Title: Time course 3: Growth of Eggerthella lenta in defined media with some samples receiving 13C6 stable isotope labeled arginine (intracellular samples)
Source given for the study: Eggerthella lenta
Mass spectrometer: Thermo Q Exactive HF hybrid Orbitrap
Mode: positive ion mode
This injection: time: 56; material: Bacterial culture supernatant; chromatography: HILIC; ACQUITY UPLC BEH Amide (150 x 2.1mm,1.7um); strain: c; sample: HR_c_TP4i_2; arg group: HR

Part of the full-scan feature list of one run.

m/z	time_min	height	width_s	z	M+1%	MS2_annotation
141.9588	2.81	2.2e7	3	-	-
144.9823	2.81	1.0e7	7	-	-
146.9805	2.81	4.5e6	7	-	-
141.9588	2.85	2.3e7	4	-	-
144.9823	2.85	9.8e6	4	-	-
158.0272	2.91	5.9e6	15	-	-
146.9805	2.91	4.6e6	9	-	-
113.9638	2.92	2.7e6	30	-	-
100.0758	2.92	2.7e6	11	-	-
329.3166	2.92	1.0e6	5	1	20
97.9689	2.97	5.2e6	9	-	-
97.9689	3.02	4.7e6	3	-	-
271.2747	3.02	7.8e5	6	1	18	C16H35N2O+
144.9823	3.03	9.5e6	3	-	-
146.9805	3.03	4.2e6	3	-	-
118.0864	3.03	1.1e6	26	-	-
103.9557	3.12	1.0e6	47	-	-
141.9588	3.16	2.3e7	16	-	-
144.9823	3.16	9.6e6	12	-	-
158.0272	3.16	5.7e6	28	-	-
146.9805	3.16	4.2e6	17	-	-
301.2853	3.16	2.7e6	6	1	15
72.0809	3.17	7.8e5	23	1	6
138.0915	3.22	2.1e7	13	1	8	C8H12NO+
97.9689	3.22	4.9e6	14	-	-
100.0758	3.22	2.9e6	22	-	-
141.9588	3.27	2.1e7	5	-	-
144.9823	3.27	8.4e6	5	-	-
141.9588	3.36	2.2e7	5	-	-
102.1279	3.42	2.1e6	8	1	6	C6H16N+
113.9639	3.43	2.5e6	34	-	-
118.0864	3.43	1.1e6	5	-	-
139.0505	3.44	8.6e5	6	1	9
141.9588	3.45	2.1e7	10	-	-
158.0273	3.46	6.1e6	14	-	-
97.9689	3.46	4.6e6	9	-	-
97.9689	3.56	4.3e6	7	-	-
141.9588	3.62	2.1e7	10	-	-
97.9689	3.62	4.3e6	8	-	-
118.0864	3.62	1.1e6	6	-	-
156.1386	3.62	8.2e5	9	1	9
141.9588	3.76	2.0e7	5	-	-
158.0272	3.76	6.2e6	7	-	-
97.9689	3.76	4.4e6	5	-	-
118.1228	3.81	8.6e6	5	1	7	C6H16NO+
72.0809	3.82	8.3e5	35	-	-
144.9823	3.83	7.1e6	10	-	-
100.0758	3.92	2.9e6	17	-	-
158.0272	3.94	5.9e6	16	-	-
113.9638	3.96	2.3e6	10	-	-
118.0653	3.99	3.8e6	11	-	-
144.9823	4.00	6.5e6	27	-	-
141.9588	4.11	2.1e7	16	-	-
158.0272	4.11	5.8e6	5	-	-
113.9638	4.12	2.5e6	8	-	-
118.0652	4.13	4.0e6	5	-	-
158.0272	4.16	5.7e6	5	-	-
158.0272	4.23	5.8e6	6	-	-
113.9638	4.23	2.5e6	4	-	-
216.9059	4.23	8.1e5	8	1	4
158.1178	4.27	2.0e6	231	-	-	C8H16NO2+
141.9588	4.30	2.7e7	6	-	-
97.9689	4.31	5.6e6	15	-	-
331.2053	4.31	1.2e6	20	-	-	C16H31N2O3S+
141.9588	4.34	2.8e7	5	-	-
158.0272	4.34	5.9e6	3	-	-
113.9639	4.34	3.2e6	11	-	-
100.0758	4.34	2.7e6	23	-	-
141.9588	4.46	3.0e7	5	-	-
158.0272	4.46	6.1e6	9	-	-
144.9823	4.46	6.0e6	5	-	-
100.0758	4.46	2.7e6	8	-	-
143.9593	4.46	8.4e5	9	-	-
141.9588	4.55	3.2e7	9	-	-
97.9689	4.55	7.2e6	20	-	-
144.9823	4.55	5.9e6	9	-	-
143.9593	4.55	8.4e5	20	-	-
214.0803	4.56	9.8e5	25	-	-
72.9372	4.56	8.7e5	22	-	-
87.0918	4.56	7.5e5	11	-	-
118.0864	4.57	1.2e6	37	-	-
100.0758	4.58	2.8e6	7	-	-
72.0809	4.58	7.4e5	22	-	-
105.0700	4.58	2.0e6	7	1	8
113.9639	4.63	2.4e6	5	1	3
141.9588	4.66	3.3e7	3	-	-
144.9823	4.66	5.5e6	3	-	-
141.9588	4.73	3.5e7	4	-	-
144.9823	4.73	5.5e6	6	-	-
287.8892	4.73	4.7e6	54	1	7
138.9955	4.73	3.2e6	60	1	2
328.9158	4.73	2.1e6	53	-	-
305.8997	4.73	9.0e5	65	-	-
118.1228	4.73	1.9e6	5	1	6
97.9689	4.74	7.3e6	8	1	2
158.0272	4.75	6.4e6	23	-	-
113.9639	4.75	3.8e6	40	-	-
100.0758	4.75	2.7e6	17	-	-
140.9619	4.75	1.1e6	53	-	-
72.9373	4.75	8.5e5	17	-	-
114.0663	4.76	3.8e6	4	1	4
181.9885	4.82	8.8e5	66	-	-
97.9689	4.84	6.8e6	5	-	-
144.9823	4.88	5.2e6	10	-	-
110.0202	4.88	7.8e5	11	-	-
98.5122	4.92	1.7e6	3	-	-
158.0272	4.95	6.3e6	5	-	-
100.1122	4.96	2.0e7	4	1	6	Cyclohexylamine, C6H13N [M+H]+
141.9588	4.97	3.0e7	5	-	-
97.9689	4.97	6.7e6	5	-	-
100.0758	4.97	2.7e6	4	-	-
178.1440	4.97	2.3e6	4	1	7	C8H20NO3+
60.0446	4.97	7.5e5	7	-	-
118.0864	4.98	1.3e6	13	-	-
87.0918	4.98	8.6e5	8	-	-
72.9372	4.98	7.5e5	4	-	-
171.1494	4.98	1.2e6	9	1	7
110.0202	4.98	8.1e5	9	-	-
89.0420	4.99	1.2e6	2	-	-	C4H9S+
98.5122	5.03	2.2e6	8	-	-
87.0918	5.03	9.2e5	9	-	-
72.0809	5.03	7.7e5	21	-	-
106.0687	5.04	3.0e6	3	1	3	C4H12NS+
100.0758	5.04	2.6e6	4	-	-
158.0272	5.04	7.2e6	4	-	-
89.0421	5.04	4.2e6	3	1	4	C4H9S+
97.9689	5.05	6.1e6	19	-	-
118.0653	5.05	4.5e6	52	-	-
98.5122	5.09	2.1e6	11	-	-
104.1071	5.10	1.2e7	5	1	5	C5H14NO [M]+
146.1178	5.14	5.4e6	4	1	8
60.0446	5.14	7.4e5	5	-	-
87.0918	5.16	8.6e5	10	-	-
302.1965	5.19	1.0e6	4	1	16
118.0653	5.20	4.3e6	37	-	-
85.0761	5.20	2.6e6	4	1	4
124.0871	5.20	1.0e6	60	-	-	C6H10N3+
72.0809	5.21	8.0e5	18	-	-
60.0446	5.23	7.5e5	16	-	-
158.1541	5.25	1.1e6	5	1	10
110.0202	5.25	7.7e5	19	-	-
141.9588	5.26	1.8e7	3	-	-
98.5121	5.28	1.8e6	10	-	-
158.0272	5.39	6.7e6	21	-	-
202.1804	5.39	4.5e6	4	1	11	4-Hydroxy-1-(2-hydroxyethyl)-2,2,6,6-tetramethylpiperidine, C11H23NO2 [M+H]+
98.5121	5.41	1.5e6	8	-	-
87.0918	5.41	8.7e5	5	-	-	C4H11N2+
141.9588	5.45	1.5e7	9	-	-
97.9689	5.46	3.2e6	12	-	-
228.1055	5.49	1.4e6	5	1	11	C11H18NO2S+
121.0649	5.51	3.2e6	3	1	8	C8H9O+
138.0916	5.51	1.2e6	4	1	10	C8H12NO+
98.5122	5.53	1.1e6	3	-	-
87.0918	5.54	9.0e5	7	-	-
158.0272	5.57	6.7e6	21	-	-
98.5123	5.57	9.4e5	3	-	-
141.9588	5.59	1.2e7	3	-	-
118.0864	5.59	1.5e6	36	-	-
146.1178	5.60	7.4e5	4	1	7
88.0758	5.64	1.8e6	4	1	4	C4H10NO+
87.0918	5.64	1.1e6	6	-	-
117.1039	5.64	9.0e5	2	-	-
74.0787	5.64	8.8e5	2	-	-
135.1144	5.67	1.8e7	4	-	-
117.1039	5.67	2.1e6	3	-	-
74.0787	5.67	1.7e6	3	-	-
134.1112	5.67	7.4e5	4	-	-
185.1651	5.69	1.5e6	4	1	12	C10H21N2O+
144.9824	5.70	2.6e6	36	-	-
141.9588	5.73	1.0e7	14	-	-
100.0758	5.73	2.5e6	31	-	-
97.9689	5.73	2.1e6	7	-	-
134.1177	5.79	1.1e6	9	-	-
72.0809	5.81	7.6e5	19	-	-
97.9689	5.82	1.8e6	6	-	-
162.1127	5.82	1.7e6	5	1	7	C7H16NO3+
87.0918	5.82	1.2e6	12	-	-
235.1191	5.89	1.3e6	3	1	10	Cyclo(his-pro), C11H14N4O2 [M+H]+
97.9689	5.91	1.5e6	15	-	-
141.9588	5.92	6.5e6	5	-	-
87.0919	5.94	1.0e6	2	-	-
158.0272	5.96	6.5e6	3	-	-
87.0918	6.00	1.2e6	5	-	-	C4H11N2+
141.9588	6.04	5.7e6	4	-	-
116.0708	6.06	9.8e5	8	-	-
158.0272	6.07	6.8e6	9	-	-
141.9588	6.08	5.3e6	7	-	-
158.0272	6.14	6.5e6	4	-	-
118.0653	6.14	4.2e6	68	-	-
140.0900	6.15	1.6e6	4	1	6
87.0919	6.16	1.1e6	3	-	-	C4H11N2+
120.0954	6.17	2.6e6	3	-	-
120.1020	6.17	1.7e6	4	1	5
243.1833	6.17	1.3e6	6	2	28
61.0591	6.17	7.3e5	2	-	-
87.0918	6.18	1.4e6	14	-	-	C4H11N2+
221.1701	6.18	8.4e5	4	2	31
100.0758	6.20	2.2e6	38	-	-
158.0272	6.21	6.6e6	13	-	-
61.0592	6.21	6.0e6	3	-	-
60.0559	6.21	4.0e6	4	-	-
97.9689	6.21	7.4e5	16	-	-
287.2182	6.26	2.0e6	3	-	-
76.0758	6.27	1.1e6	4	-	-
87.0919	6.29	1.1e6	4	-	-
141.9588	6.30	3.2e6	15	-	-
116.0707	6.35	9.6e5	12	-	-
164.1284	6.43	6.8e6	4	1	7	C7H18NO3+
87.0919	6.46	1.5e6	3	-	-
158.0272	6.48	6.5e6	26	-	-
150.1127	6.52	1.7e6	4	1	6
116.0707	6.52	1.0e6	3	-	-
214.0803	6.55	1.3e6	5	-	-
116.0707	6.66	8.8e5	6	-	-
87.0918	6.70	2.0e6	20	-	-	C4H11N2+
188.0708	6.78	4.9e6	3	1	10
214.1018	6.78	8.4e5	30	-	-
87.0919	6.79	1.1e6	4	-	-
100.0758	6.80	1.8e6	5	-	-
166.0864	6.81	7.2e7	3	1	10	Phenylalanine, C9H11NO2 [M+H]+
120.0809	6.81	2.1e7	4	1	0	C8H10N+
241.9983	6.81	4.4e6	3	1	9
121.0843	6.81	1.8e6	3	1	4
214.0993	6.81	8.3e5	27	-	-
122.9246	6.85	1.4e7	4	1	1
252.0458	6.85	7.3e6	6	1	10
206.8861	6.85	2.5e6	4	1	3
290.8475	6.85	2.2e6	7	1	3
100.0758	6.88	1.4e6	4	-	-
132.1019	6.94	2.0e8	2	1	7
208.0140	6.94	1.1e6	4	1	9
87.0998	6.95	2.7e6	4	1	2
116.0707	6.95	1.0e6	3	-	-
133.0992	6.95	8.3e5	4	-	-
106.0864	6.95	4.1e6	3	1	4
100.0758	7.01	1.5e6	11	-	-
116.0707	7.01	1.1e6	5	-	-
72.0809	7.06	7.4e5	20	-	-
132.1020	7.11	4.4e7	2	1	10
115.0867	7.11	1.0e6	2	1	8	C5H11N2O+
118.0863	7.13	1.5e7	4	1	5
118.0653	7.14	3.0e6	6	-	-
120.1035	7.15	3.3e6	3	-	-
100.0758	7.22	1.5e6	17	-	-
214.0803	7.22	9.3e5	9	-	-
209.1706	7.28	9.2e5	3	-	-
150.0585	7.35	1.7e7	3	1	6	Methionine, C5H11NO2S [M+H]+
133.0320	7.35	3.2e6	3	1	5	C5H9O2S+
104.0530	7.35	1.0e6	3	1	4	C4H10NS+
116.0709	7.35	9.2e5	5	-	-
123.0554	7.37	7.6e5	3	1	4	C6H7N2O+
162.1141	7.38	9.4e6	3	1	2
214.0850	7.46	1.4e6	11	-	-
116.0707	7.47	1.5e6	13	-	-
146.0926	7.53	1.3e6	5	1	5	C5H12N3O2+
70.0652	7.61	2.3e6	4	-	-
115.0868	7.62	1.3e6	22	1	10	C5H11N2O+
132.1133	7.62	1.1e6	3	-	-
90.9768	7.63	9.5e5	5	-	-
72.0809	7.65	4.6e6	5	-	-
70.0653	7.65	4.5e6	3	-	-
182.0815	7.65	7.3e5	6	1	9	Tyrosine, C9H11NO3 [M+H]+
226.9517	7.67	3.4e6	5	1	3
90.9768	7.67	2.0e6	4	-	-
236.0718	7.67	1.5e6	6	1	10
100.0758	7.67	1.3e6	20	-	-
158.9643	7.67	8.4e5	5	-	-
165.1315	7.67	7.4e5	8	-	-
118.0863	7.70	2.6e7	6	1	0
72.0809	7.70	6.8e6	6	1	5
160.0347	7.70	6.1e6	6	1	5
162.0503	7.70	2.6e6	5	1	4
119.0897	7.70	1.5e6	6	1	8
228.0222	7.70	9.4e5	6	1	8
116.0707	7.71	1.7e8	6	1	4
117.0740	7.71	9.8e6	5	1	2
70.0653	7.71	6.3e6	4	1	4
158.0926	7.71	1.2e6	6	1	6
214.1019	7.72	1.0e6	33	1	9
214.0993	7.80	1.1e6	29	-	-
158.0272	7.84	6.6e6	18	-	-
214.0850	7.85	1.8e6	9	-	-
141.0006	7.88	2.7e6	76	-	-
72.0810	7.88	1.3e6	4	-	-
158.0272	7.89	6.4e6	12	-	-
72.0809	7.90	1.2e6	17	-	-
152.0708	7.99	1.8e6	8	1	8	C8H10NO2+
132.0770	8.02	1.1e6	3	1	4
90.0551	8.03	9.1e5	4	1	5
223.1500	8.04	9.4e5	2	-	-
77.0389	8.11	7.3e5	6	1	6
158.0272	8.12	6.1e6	8	-	-
214.1002	8.15	9.3e5	15	-	-
120.0656	8.20	6.0e7	4	1	5	C4H10NO3+
102.0551	8.20	9.1e6	2	1	5
142.0477	8.20	2.1e6	3	1	4
102.0551	8.21	8.0e6	4	1	5
74.0602	8.21	5.2e6	3	1	4
116.0707	8.21	3.1e6	8	-	-
209.1343	8.21	1.6e6	3	1	5
238.1238	8.25	8.4e5	8	-	-
118.0653	8.27	2.9e6	3	-	-
157.1702	8.29	5.2e6	4	1	10
214.0803	8.32	1.5e6	19	-	-
180.1246	8.33	9.2e5	3	-	-
158.0272	8.37	6.7e6	24	-	-
77.0389	8.37	7.4e5	16	-	-
72.0809	8.39	8.2e5	25	-	-
77.0389	8.48	7.9e5	15	-	-
166.0535	8.50	9.6e5	4	-	-
100.0758	8.51	2.1e6	50	-	-
225.1485	8.52	1.4e6	3	-	-
218.1251	8.52	9.5e5	3	1	16	C7H16N5O3+
147.0766	8.53	8.5e6	7	-	-	Pyroglutamic acid, C5H7NO3 [M+NH4]+
130.0501	8.53	4.1e6	7	-	-
148.0800	8.53	2.8e6	7	1	3
100.0759	8.53	2.1e6	3	-	-
131.0535	8.53	1.2e6	7	-	-
116.0708	8.58	1.7e6	6	-	-	C5H10NO2+
258.1104	8.58	9.8e5	3	-	-	C8H21NO6P+
106.0500	8.60	2.2e7	3	1	0	C3H7NO3 [M+H]+
60.0446	8.60	2.5e6	3	1	3
88.0394	8.60	1.6e6	4	1	3
128.0320	8.60	1.1e6	3	-	-
107.0533	8.60	7.4e5	3	-	-
118.0654	8.63	2.3e6	2	-	-
60.0446	8.63	1.1e6	6	-	-
116.0709	8.65	1.3e6	3	-	-	C5H10NO2+
158.0271	8.66	6.8e6	5	-	-
72.0809	8.66	8.1e5	33	-	-
148.0606	8.71	8.6e6	3	-	-	glutamic acid, C5H9NO4 [M+H]+
149.0640	8.71	2.5e6	3	1	3
130.0501	8.71	1.5e6	3	-	-
84.0445	8.71	8.2e5	2	-	-
242.1768	8.73	1.1e6	5	1	10
74.0785	8.75	7.6e5	2	-	-
182.1231	8.76	2.1e8	4	1	0
181.1200	8.76	2.4e7	4	-	-
176.1031	8.76	1.2e7	3	-	-	Citrulline, C6H13N3O3 [M+H]+
363.2392	8.76	1.1e7	4	-	-
164.0934	8.76	8.5e6	3	-	-
158.0271	8.76	7.3e6	10	-	-
118.0877	8.76	4.7e6	3	-	-
177.1065	8.76	4.5e6	3	1	5
159.0766	8.76	4.2e6	4	-	-
362.2358	8.76	2.4e6	4	-	-
183.1202	8.76	2.3e6	4	-	-
120.1035	8.76	2.1e6	5	-	-
121.0875	8.76	1.7e6	3	-	-
116.0707	8.76	1.5e6	10	-	-	C5H10NO2+
160.0799	8.76	1.4e6	4	-	-
357.2190	8.76	1.1e6	4	1	40
180.1166	8.76	1.0e6	3	-	-
138.1141	8.76	8.1e5	3	-	-
100.0758	8.78	2.1e6	4	-	-
118.0654	8.79	2.6e6	4	-	-
385.2211	8.80	2.0e6	7	-	-
220.0791	8.80	1.2e6	8	-	-
204.1053	8.82	8.8e6	9	-	-
203.1019	8.82	9.7e5	8	-	-
116.0707	8.86	1.6e6	8	-	-
77.0389	8.86	7.3e5	11	-	-
211.1775	8.90	2.3e6	4	-	-
77.0389	8.90	7.7e5	7	1	7
103.1231	8.98	1.6e6	3	1	4	C5H15N2+
91.1133	8.98	7.4e5	4	-	-
158.0271	8.99	6.9e6	14	-	-
100.0758	9.02	2.2e6	21	-	-
116.0708	9.02	1.3e6	6	-	-	C5H9NO2 [M+H]+
118.0653	9.03	4.0e6	55	-	-
214.0849	9.04	2.2e6	14	-	-
77.0389	9.05	7.7e5	4	-	-
116.0708	9.11	1.3e6	5	-	-	C5H9NO2 [M+H]+
158.0271	9.12	7.2e6	6	-	-
214.0993	9.12	1.1e6	27	1	10
77.0389	9.12	7.7e5	8	1	8
352.0635	9.13	7.7e5	3	1	32
116.0709	9.15	8.0e5	4	-	-	C5H10NO2+
214.0803	9.21	1.5e6	5	-	-
98.9843	9.24	1.9e6	8	-	-
158.0272	9.25	7.5e6	25	-	-
214.0850	9.33	2.6e6	7	-	-
116.0707	9.33	1.3e6	9	-	-	C5H10NO2+
77.0389	9.35	8.1e5	20	-	-
144.9823	9.36	1.9e6	14	1	4
156.0770	9.41	2.0e7	4	1	6	histidine, C6H9N3O2 [M+H]+
110.0714	9.41	2.0e6	3	-	-	C5H8N3+
181.1390	9.43	6.8e8	4	-	-
175.1192	9.43	5.3e7	4	1	6
180.1361	9.43	3.7e7	4	-	-
361.2713	9.43	1.6e7	3	-	-
183.1433	9.43	3.2e6	4	-	-
121.0875	9.43	2.6e6	4	-	-
135.1144	9.43	2.4e6	4	-	-
355.2511	9.43	2.1e6	3	1	5
164.1127	9.43	2.1e6	4	-	-
360.2678	9.43	1.7e6	3	-	-
541.4032	9.43	7.4e5	3	-	-
182.1362	9.44	1.0e7	4	-	-
179.1326	9.44	1.5e6	4	-	-
